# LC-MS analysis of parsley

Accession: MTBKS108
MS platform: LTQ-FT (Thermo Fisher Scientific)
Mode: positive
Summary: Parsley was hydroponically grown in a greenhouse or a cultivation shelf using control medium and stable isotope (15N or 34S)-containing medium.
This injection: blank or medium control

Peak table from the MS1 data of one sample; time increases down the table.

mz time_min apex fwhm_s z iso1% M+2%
1381.219 51.04 1.0e3 78 - - -
789.297 51.04 9.9e2 39 - - -
392.288 51.09 3.1e3 2623 - - -
613.903 51.09 2.1e3 39 - - -
552.514 51.09 1.7e3 45 - - -
526.205 51.09 1.5e3 42 - - -
480.450 51.09 1.2e3 39 - - -
371.228 51.15 1.2e3 26 - - -
613.889 51.26 2.0e3 49 - - -
480.438 51.26 1.2e3 13 - - -
1381.188 51.26 1.1e3 13 - - -
581.578 51.31 1.7e3 19 - - -
552.501 51.31 1.6e3 26 - - -
371.228 51.53 1.2e3 23 - - -
581.582 51.63 1.8e3 49 - - -
613.879 51.74 2.2e3 19 - - -
581.574 51.74 1.7e3 13 - - -
480.431 51.74 1.2e3 19 - - -
199.030 51.74 1.1e3 341 - - -
520.461 51.85 9.9e2 104 - - -
526.209 51.96 1.6e3 10 - - -
480.453 51.96 1.3e3 16 - - -
613.905 52.01 2.0e3 16 - - -
690.641 52.01 1.6e3 16 - - -
650.015 52.01 1.5e3 19 - - -
502.292 52.01 1.2e3 52 - - -
736.678 52.01 1.0e3 42 - - -
480.444 52.06 1.1e3 84 - - -
371.228 52.06 1.0e3 81 - - -
287.015 52.12 1.8e3 207 - - -
581.609 52.17 1.6e3 23 - - -
502.300 52.17 1.0e3 23 - - -
552.526 52.23 1.5e3 23 - - -
526.217 52.23 1.5e3 16 - - -
480.459 52.23 1.1e3 16 - - -
1381.256 52.23 1.0e3 13 - - -
331.321 52.33 1.2e3 2305 - - -
309.227 52.39 2.4e3 61 1 26 -
526.198 52.39 1.5e3 84 - - -
650.002 52.39 1.1e3 16 - - -
